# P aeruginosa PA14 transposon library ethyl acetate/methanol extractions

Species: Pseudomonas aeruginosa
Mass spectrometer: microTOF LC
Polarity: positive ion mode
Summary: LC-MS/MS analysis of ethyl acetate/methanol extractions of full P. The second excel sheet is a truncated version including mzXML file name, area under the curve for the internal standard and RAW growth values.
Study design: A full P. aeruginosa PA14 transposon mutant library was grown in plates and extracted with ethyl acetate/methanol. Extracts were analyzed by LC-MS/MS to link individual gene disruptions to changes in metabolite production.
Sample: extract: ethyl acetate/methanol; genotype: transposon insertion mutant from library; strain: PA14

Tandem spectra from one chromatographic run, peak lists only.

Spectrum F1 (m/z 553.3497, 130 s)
147.0788	12
169.1358	3
183.1515	9
211.1470	21
212.1485	2
227.1046	5
244.1331	100
245.1346	6
310.2139	3

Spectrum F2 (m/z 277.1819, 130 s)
70.0695	55
71.0681	7
84.0480	21
86.0992	35
98.0624	23
102.0571	6
123.0916	6
126.0597	14
129.9383	7
130.0520	15
134.1058	7
137.0748	14
142.1133	14
147.0796	33
148.0792	10
153.1359	6
169.1319	57
170.1410	11
180.1081	13
181.1282	11
183.1527	100
184.1527	9
184.2293	8
188.0910	7
193.1355	7
194.1266	10
197.1261	12
199.1096	8
211.1440	66
212.1473	15
225.1173	7
227.1049	25
229.1137	10
244.1298	23
264.2094	17
273.1571	7

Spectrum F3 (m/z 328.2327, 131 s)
70.0668	6
72.0819	3
86.0963	4
93.0583	4
99.0622	7
111.0733	6
121.0282	6
126.1300	3
138.0543	3
146.0394	6
153.1405	6
169.1351	10
171.0789	6
172.0558	4
180.0482	7
183.1510	8
184.1515	5
185.1650	5
187.0989	6
191.0224	5
199.0881	7
203.0926	4
209.0866	4
211.1483	4
215.1417	100
216.1424	8
222.1050	5
224.0378	5
225.0981	6
226.1169	4
229.1539	30
231.0863	4
246.1407	4
257.0401	4
257.1320	3
276.1681	7

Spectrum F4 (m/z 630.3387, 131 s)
120.0833	15
129.1030	4
147.0755	15
155.0794	6
163.0867	4
177.1093	4
186.0733	4
195.0902	4
201.1261	4
227.1089	6
228.1209	6
240.1437	5
242.1792	5
244.1308	100
245.1357	5
246.1407	4
262.1343	4
286.1696	3
287.1550	3
303.1431	3
309.1998	4
310.2095	7
314.1742	4
316.1547	3
337.1873	3
359.2104	5
362.3665	6
363.4351	5
365.2116	4
369.1868	6
387.2047	5
391.1971	14
415.2071	7
425.2389	3
566.4132	4
613.3153	3

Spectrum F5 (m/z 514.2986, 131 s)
70.0689	8
86.1019	5
127.0832	11
132.1081	4
141.0720	4
155.0833	34
159.0741	9
169.1337	33
186.9039	4
187.0742	21
188.1102	4
197.1317	35
227.1015	4
229.1565	6
243.1395	29
244.1325	8
254.1505	12
256.1326	16
261.1466	19
264.1508	5
270.1522	6
279.2382	5
284.1281	100
285.1248	16
300.1634	12
302.1358	32
310.1197	4
318.1709	11
319.1655	5
376.7034	5
383.1943	14
384.2010	9
397.2094	21
401.2207	4
415.2202	90
416.2260	23

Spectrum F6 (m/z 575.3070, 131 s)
70.0681	38
110.0678	14
113.0707	15
120.0821	35
126.0799	12
127.0624	13
147.0767	14
180.0910	14
205.1236	16
216.1013	13
217.1316	62
218.1426	13
226.1142	43
227.1064	28
233.0674	13
244.1315	22
245.1307	40
246.1407	17
251.1503	26
267.1268	19
277.1497	13
331.1661	70
332.1860	18
342.1761	14
345.1858	15
350.2068	16
370.1867	15
373.1608	14
428.2107	100
429.2250	32
447.2553	50
448.2637	13
498.1765	15
519.6312	13
530.3038	18
558.2905	30

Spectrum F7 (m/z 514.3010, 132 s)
70.0666	21
127.0904	11
132.1054	5
155.0861	52
156.0874	7
159.0773	14
169.1363	18
170.1380	5
183.1454	5
187.0748	11
197.1269	29
215.1398	5
229.1597	15
237.1295	4
243.1371	31
244.1452	5
245.1038	4
254.1492	13
256.1312	19
261.1541	7
262.1550	5
283.1445	7
284.1254	96
285.1287	15
300.1658	11
302.1357	13
318.1701	15
355.1920	5
371.6723	4
383.1893	13
397.2104	12
397.3313	5
401.2096	12
405.1973	4
415.2194	100
416.2225	6

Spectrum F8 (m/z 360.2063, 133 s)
70.0681	19
98.0624	7
104.0562	6
120.0815	8
125.0727	5
130.0764	7
147.0570	6
152.0775	7
161.8112	5
174.0600	5
181.0999	8
183.1467	10
184.0996	5
186.1137	5
196.1220	8
201.1109	12
212.1024	4
214.1311	9
217.1322	5
218.1422	4
219.1414	4
220.1239	4
229.1551	100
229.9904	3
230.1635	18
231.1542	4
233.1161	6
245.1416	6
247.1161	4
252.1476	5
263.1468	7
293.1271	6
295.1168	6
311.2096	6
312.1967	6
360.2097	4

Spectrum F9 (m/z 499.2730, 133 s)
70.0295	13
110.0745	68
112.0765	12
155.0922	33
156.0892	11
181.0968	14
185.1390	11
187.1044	13
191.0880	17
209.0922	20
211.1472	23
215.1865	11
217.1186	100
218.1162	26
230.1087	20
266.1311	39
269.1264	12
272.1361	24
278.1527	15
306.1584	11
314.1750	40
315.1711	13
318.1624	57
328.6650	13
329.1787	16
346.1517	49
352.1595	11
352.6637	11
363.1766	44
364.1889	21
366.1625	11
391.2094	14
446.2181	14
456.2133	12
474.2062	86
475.1993	14

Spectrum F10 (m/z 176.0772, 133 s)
82.0309	4
90.0462	4
91.0470	3
92.0228	3
103.0564	9
106.0721	4
116.0522	4
120.0504	12
121.0492	4
128.0488	4
130.0667	36
131.0563	3
132.0468	3
134.0689	5
135.0746	5
144.0453	3
145.0463	4
158.0622	27
159.0706	100
160.0744	13
161.0730	4
162.0575	5
163.0705	4
174.0932	17

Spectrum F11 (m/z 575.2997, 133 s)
70.0648	13
120.0839	13
128.0199	7
132.0981	7
169.1127	7
195.1189	8
196.1131	10
198.1218	13
199.1123	7
202.1308	7
209.1051	9
216.0964	15
217.1353	81
226.1216	61
229.1577	15
234.1143	14
244.1314	12
245.1303	40
246.1293	18
247.1819	8
252.1578	7
305.1626	11
313.1508	8
314.1466	8
323.1726	11
328.2029	7
330.1922	7
331.1621	80
332.1597	8
355.1101	7
385.1763	9
428.2140	100
429.2246	19
430.2143	13
444.2045	9
447.2428	9

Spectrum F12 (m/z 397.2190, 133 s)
70.0668	11
84.0815	8
86.0983	8
110.0745	7
136.0915	8
141.1119	10
143.1211	16
144.1112	8
155.0939	22
166.0813	9
171.1122	10
176.0812	11
183.0804	8
183.1476	36
189.0540	12
197.0605	7
211.1472	7
215.1398	8
218.1328	9
221.1086	14
229.1576	100
230.1602	26
231.0573	11
234.1187	9
249.1301	10
250.1373	7
256.1415	10
266.1212	25
267.1359	16
274.1273	16
280.2084	8
286.0003	7
301.1486	11
311.1983	9
352.1372	15
377.7682	8

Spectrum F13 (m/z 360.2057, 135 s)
70.0682	12
98.0624	2
99.0623	3
104.0573	9
115.0245	3
116.0111	4
166.0882	3
169.0754	3
171.0706	2
175.0961	2
181.0969	4
183.1507	6
184.1023	2
185.1510	2
217.1298	5
225.1078	2
229.1566	100
230.1595	18
253.1407	3
263.1435	5
312.1925	5

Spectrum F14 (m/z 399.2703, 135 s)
70.0669	34
110.0813	6
116.0729	10
129.1114	11
132.0835	7
139.0824	6
141.0666	8
143.1207	20
155.1191	6
156.0892	6
157.1343	13
160.0887	7
167.0837	6
172.0642	6
183.1113	9
185.0089	8
209.1236	6
211.1473	7
213.1250	8
215.1399	14
226.1611	7
229.1564	100
230.1619	12
233.1259	7
239.0419	6
244.1745	9
246.1208	9
247.1219	10
252.1376	8
258.1452	7
286.1837	11
312.1551	7
316.1208	6
330.1924	6
383.1273	7
395.2502	7

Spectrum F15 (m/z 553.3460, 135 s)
70.0669	14
86.0967	7
125.0799	7
130.1129	7
147.0815	14
149.8531	8
155.1588	7
167.1579	7
169.1355	13
183.1524	27
184.1083	7
195.0768	13
199.1062	8
201.1352	7
211.1443	50
212.1017	24
227.1063	13
229.1584	31
230.1168	45
235.1158	8
243.1198	7
244.1329	100
245.1196	32
255.0816	7
267.1536	7
282.2183	10
297.2013	7
309.1484	17
310.2342	8
325.1774	17
326.2038	9
343.2176	8
362.1118	8
420.2062	7
440.2433	21
522.7167	9

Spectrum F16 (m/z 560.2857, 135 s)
70.0688	7
98.0624	6
120.0841	4
141.1045	24
142.1047	3
148.0808	3
169.0997	27
170.1037	5
173.1278	2
215.1025	3
217.1326	7
218.1389	3
223.1133	3
226.1515	3
227.1042	4
229.1547	5
245.1183	100
246.1201	17
247.1143	5
263.1421	6
276.1365	2
281.1270	3
298.1565	3
316.1681	13
328.1799	2
337.0219	3
338.8669	3
352.1732	2
360.1932	8
370.1378	3
375.1279	2
392.1788	9
393.1619	4
413.2216	4
489.2312	3
560.2860	5

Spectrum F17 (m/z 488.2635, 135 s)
70.0699	13
72.0441	13
86.0983	8
120.0846	48
121.0843	10
130.0620	9
136.0767	9
147.0774	36
153.0696	8
181.0677	10
187.1394	9
195.0927	11
201.1309	10
209.0985	12
211.1493	36
216.1509	9
217.1343	100
218.1329	9
226.1515	9
227.1016	8
233.1293	18
239.1503	9
244.1303	83
245.1298	54
246.1308	11
258.1861	17
259.0267	8
261.1312	16
296.1802	9
315.1921	10
339.2340	9
341.1857	63
342.1813	15
343.1812	11
419.2006	10
421.1738	13

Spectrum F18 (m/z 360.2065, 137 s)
70.0693	10
86.1000	3
104.0557	10
105.0601	2
132.1070	3
153.1073	3
181.1058	2
183.1541	7
201.1110	6
213.1250	3
229.1568	100
230.1607	17
312.1948	2

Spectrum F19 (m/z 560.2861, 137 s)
120.0840	8
141.1048	15
169.0992	23
170.1030	3
217.1344	5
227.1024	2
245.1178	100
246.1214	8
247.1070	3
270.1619	3
298.1583	4
316.1697	9
360.1935	2
392.1823	9
393.1850	2
413.2170	2
489.2372	3

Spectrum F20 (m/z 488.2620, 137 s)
70.0653	14
86.0983	7
102.0600	8
120.0841	53
129.1042	8
133.0597	10
144.8316	7
147.0736	19
148.0793	7
183.1495	17
195.1093	12
208.1109	12
211.1482	13
217.1351	78
218.1330	13
226.1133	8
233.1353	9
234.1240	8
236.1512	9
243.1397	7
244.1309	100
245.1270	50
246.1147	13
248.1452	8
250.1173	7
262.0932	7
279.1334	12
300.1871	8
324.1620	11
341.1842	95
342.1825	13
349.1830	7
359.1581	8
360.1858	7
377.1864	8
440.1299	9

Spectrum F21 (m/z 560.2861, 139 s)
70.0683	2
120.0833	7
141.1064	17
169.1003	42
170.1032	3
217.1287	3
218.1425	3
245.1168	100
246.1173	13
247.1151	4
298.1612	7
316.1662	5
392.1866	9
560.2843	4

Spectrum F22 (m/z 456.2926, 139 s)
70.0704	8
86.0984	8
115.0915	28
130.0575	8
140.0842	7
148.0639	6
169.1323	31
170.1444	7
197.1302	41
198.1270	32
199.1284	7
203.0676	9
207.1282	6
220.1006	6
224.7830	6
226.1206	64
227.1288	6
231.1158	8
235.1799	6
242.1505	64
243.1412	29
244.1487	15
260.1653	36
263.1402	11
294.6794	10
297.2286	6
303.0880	7
309.1472	8
312.1779	6
340.1907	34
341.1987	14
357.2149	100
358.2151	8
360.2018	12
384.1766	10
401.2296	6

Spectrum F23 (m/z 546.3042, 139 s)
110.0713	10
116.0678	20
127.0913	10
130.0475	9
133.0892	8
136.0818	11
159.0902	8
171.0852	11
195.1081	8
197.1234	12
205.0965	8
213.1219	22
214.0848	9
215.0933	14
218.1237	10
227.0634	9
230.1090	10
233.1302	100
234.1298	38
247.1160	8
249.0801	9
257.1120	8
261.1255	64
262.1346	28
263.1302	16
279.1386	18
296.1146	8
332.1830	8
333.2113	8
336.1969	9
342.1963	8
376.1944	18
420.7033	13
431.2286	10
517.3676	13
541.8358	14

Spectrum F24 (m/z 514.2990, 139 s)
70.0662	6
129.1042	2
142.0518	4
159.0789	11
183.1483	3
187.0760	18
197.1324	3
209.0593	2
229.1563	100
230.1595	12
231.1574	5
241.1204	4
243.1351	4
284.1248	5
328.2252	4
355.1929	3
361.6756	2
415.2200	4
461.3910	2

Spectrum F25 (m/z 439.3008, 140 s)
70.0616	9
86.0995	7
98.0625	7
126.0515	7
158.0788	8
167.1521	7
178.0525	10
183.1514	53
184.1472	9
186.0859	7
194.0566	10
195.1237	7
197.1730	10
201.1173	10
211.1475	100
213.1282	12
225.1272	18
226.1542	8
229.1560	65
244.1747	8
245.1719	6
254.1054	6
255.1532	8
264.2030	8
306.1254	7
320.1234	7
322.1911	7
324.2309	7
326.2093	34
327.2109	8
342.1812	10
343.2348	10
362.1971	6
376.1597	9
392.2401	8
437.2061	9

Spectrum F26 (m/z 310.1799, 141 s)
68.0488	4
70.0670	7
71.0682	4
84.0842	17
85.0862	4
93.0715	4
94.0333	4
104.0549	16
115.0861	6
120.0841	25
126.0514	3
129.1066	4
130.0886	8
131.0891	7
147.1129	25
153.1037	5
159.0902	4
181.1335	8
199.1222	3
202.0857	4
207.1006	4
208.0374	4
209.1326	4
213.1065	5
217.1376	60
218.1394	6
226.1567	19
227.1610	7
236.1336	4
243.1100	4
244.1689	100
245.1779	6
255.1327	3
283.1509	3
300.1779	12
301.1771	4

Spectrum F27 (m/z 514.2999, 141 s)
86.0984	6
130.0548	8
142.0602	7
147.1113	7
154.0730	5
158.0627	6
159.0782	13
160.0968	7
169.1004	7
184.1603	12
185.0871	7
187.0776	26
197.1234	7
213.0879	6
215.1327	9
217.1309	5
229.1567	100
230.1590	9
241.1163	6
264.1718	7
268.9071	7
272.1575	5
282.1435	6
284.1171	6
286.1085	6
305.1557	6
314.0842	8
361.6634	6
367.1713	7
385.2142	9
398.2853	7
399.7115	7
442.0847	5
457.2785	8
498.2482	6
512.1750	7

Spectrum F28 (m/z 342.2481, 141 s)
70.0722	7
84.0490	6
84.0858	9
86.1038	17
146.0540	5
158.1188	7
169.1336	8
175.1131	6
179.0661	6
180.0741	7
183.1582	8
195.0791	6
197.1323	5
199.1873	7
201.1263	6
205.1146	7
208.1109	7
212.0934	11
227.1017	7
229.1559	100
230.1559	7
231.1641	7
254.0749	5
263.0746	8
270.1001	6
278.1317	5
325.1384	5
330.1463	5
337.0974	6

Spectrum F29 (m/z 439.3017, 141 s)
70.0669	24
86.0984	25
98.0625	13
110.0746	12
116.0768	6
142.1286	12
147.1057	9
157.1024	7
181.0935	6
183.1517	38
184.1603	11
195.1058	8
197.1055	9
200.1331	7
211.1465	100
212.1515	19
213.1239	25
215.1291	9
229.1596	84
230.1519	7
231.1641	7
245.0820	6
255.1696	13
265.3231	11
277.1121	8
281.1378	6
284.1601	7
285.1496	6
296.2462	6
303.1989	7
313.7341	9
326.2073	45
336.9570	11
355.1826	6
371.7710	7
394.1993	7

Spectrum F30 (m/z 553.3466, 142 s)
115.0930	9
126.0657	9
135.0525	12
152.0855	9
183.1507	30
184.1071	11
185.1725	9
187.0872	11
195.0791	10
201.1082	10
211.1485	25
212.1033	90
213.1165	18
229.1565	100
230.1224	31
231.1226	10
245.1237	27
247.0619	9
263.1367	9
264.1407	16
267.1331	12
280.1660	13
293.1165	10
308.1664	13
309.1491	25
310.1775	11
325.1888	54
326.1877	13
336.1617	9
340.1826	9
343.2041	19
372.2628	10
440.2480	51
441.2606	16
516.3964	10
536.3097	11

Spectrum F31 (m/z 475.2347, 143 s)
70.0651	10
104.0663	2
111.0599	3
126.0442	2
127.0913	2
132.1007	3
143.1182	2
153.0681	3
154.0571	2
155.0715	2
158.9454	2
159.0626	3
171.0801	22
172.0776	3
183.1541	5
187.0958	2
215.1399	2
217.1367	2
219.0805	14
220.0888	2
221.0723	2
226.1204	3
229.1575	100
230.1581	9
230.9121	3
247.0819	4
322.8663	4
365.1753	2
417.2062	2

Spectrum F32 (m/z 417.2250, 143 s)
70.0703	7
84.0816	4
86.0983	3
116.0735	15
120.0849	7
127.0890	58
147.1112	9
148.0638	4
152.1169	4
155.0823	100
190.0458	4
195.1503	4
199.1872	4
201.1357	4
211.0085	4
217.1372	18
231.7848	4
233.1116	3
244.1697	10
260.1052	4
263.1510	5
266.1232	4
269.1161	3
273.1152	4
274.1548	4
275.1555	6
281.2019	3
294.9856	4
298.9954	3
302.1582	4
320.1688	3
337.0388	3
360.2050	4
385.6771	3
392.2272	4
400.1830	4

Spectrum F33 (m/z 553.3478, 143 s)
70.0669	4
86.0991	12
139.0899	5
152.0773	4
167.0854	10
183.1439	14
184.1103	25
195.0792	11
211.1432	28
212.1049	57
213.1289	5
229.1572	100
230.1595	16
239.1382	4
244.1329	7
246.1209	5
263.1366	7
267.1370	17
283.2366	4
288.1066	4
307.1754	9
308.1663	14
309.1500	29
325.1892	32
326.1846	11
343.2044	14
344.1999	5
360.2282	4
379.3188	4
395.1996	5
422.2516	5
423.2241	14
432.1355	6
440.2462	33
441.2537	9
452.3027	4

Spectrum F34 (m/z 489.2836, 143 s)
70.0669	6
86.1042	10
102.0538	7
113.1115	6
116.0731	20
119.0548	12
126.0585	11
136.0788	82
137.9121	6
165.1366	6
173.1195	6
181.1020	6
183.1508	75
184.1516	12
199.1062	5
211.1483	64
212.1560	22
229.1567	7
233.1333	100
234.1334	14
245.1213	11
261.0004	6
261.1279	74
262.1319	16
263.1422	18
264.1406	7
267.1120	7
274.0536	6
279.1369	65
328.1684	6
346.2172	6
374.1998	6
376.1938	32
377.1935	11
393.1999	6
397.6747	6

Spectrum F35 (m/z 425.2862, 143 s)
70.0679	27
73.0812	7
86.0992	10
116.0713	17
147.0571	6
168.1649	6
169.1370	70
170.1298	6
183.1520	60
184.1552	7
185.0697	7
197.1306	34
202.0494	7
204.1024	9
211.1452	100
212.1440	16
215.1421	74
220.0578	7
223.1610	5
229.1509	11
242.1467	6
249.9661	7
252.1073	7
259.1499	9
262.0932	6
282.2246	7
298.1913	6
302.1120	6
310.2126	10
312.1899	13
313.1962	6
328.2189	9
343.1519	6
347.1549	7
361.1421	7
392.1514	7

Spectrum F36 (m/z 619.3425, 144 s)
70.0639	7
101.0709	8
104.0556	21
118.0939	8
147.1207	8
179.0916	7
183.1441	8
185.0870	7
197.1322	8
201.1053	18
203.1095	9
204.1206	7
206.0926	7
211.0918	6
214.1033	6
217.1302	10
226.1568	30
229.1127	8
244.1672	100
245.1391	12
246.1309	13
254.1320	8
261.1211	7
282.1112	7
321.1619	7
330.1606	8
348.2009	8
359.1633	9
371.1811	8
376.1709	31
391.2363	14
424.1226	7
439.1942	8
484.6674	7
488.3014	27
489.2790	13

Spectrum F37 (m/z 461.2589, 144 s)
84.0465	12
99.0940	14
115.0998	14
124.0838	13
156.0813	12
157.0959	33
169.1299	23
170.1366	18
185.1651	10
195.1147	14
197.1369	15
202.1274	13
205.1026	15
206.1109	9
214.1126	10
221.1182	10
229.1563	76
230.1256	12
244.1520	9
245.1517	9
250.1375	8
254.1345	9
261.0828	9
263.1411	100
264.1460	27
315.1469	11
326.1621	9
337.1558	9
354.1500	10
360.1891	80
361.1986	11
371.0706	9
441.2807	9
448.2581	9
449.2439	9
459.2707	9

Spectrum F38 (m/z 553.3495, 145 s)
70.0675	5
86.1016	2
87.0591	3
167.0851	9
183.1529	14
184.1118	9
195.0780	10
210.1631	2
211.1478	23
212.1061	46
213.1109	4
229.1569	100
230.1613	9
239.1407	4
264.1364	3
267.1344	10
281.1608	3
307.1817	7
308.1640	8
309.1473	18
310.1511	2
325.1891	20
326.1797	10
327.1795	2
343.1999	12
377.2216	2
422.2416	4
423.2208	3
440.2505	26
441.2545	5
536.3091	3

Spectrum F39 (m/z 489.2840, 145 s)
70.0656	15
86.0987	10
98.0608	3
102.0568	3
114.0558	4
116.0704	11
120.0833	5
126.0555	3
136.0786	50
154.0808	3
183.1508	71
184.1535	12
201.1317	4
211.1476	99
212.1525	12
213.1586	4
217.1322	8
224.0856	3
229.1596	6
233.1329	100
234.1339	17
235.1412	6
244.1395	6
245.1306	5
261.1265	95
262.1274	14
263.1418	19
264.1485	7
268.1757	4
279.1355	36
280.1433	6
374.2196	7
375.2202	4
376.1858	20
377.1827	4
400.2083	4

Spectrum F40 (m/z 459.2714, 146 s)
70.0668	5
98.0624	6
119.0587	6
126.0542	5
140.0840	5
145.0599	5
153.1464	3
158.0946	4
169.1363	40
170.1380	5
197.1293	16
198.1269	8
199.0792	6
199.1781	4
200.1419	4
201.1233	4
212.1025	5
215.1398	9
217.1235	4
224.0760	3
229.1554	11
234.0905	4
241.1458	6
262.1035	3
263.1421	100
264.1445	23
267.1328	4
295.1826	5
343.1980	3
348.1918	8
360.1935	89
361.1937	7
362.1967	3
412.1693	4
430.2623	4
447.1789	5
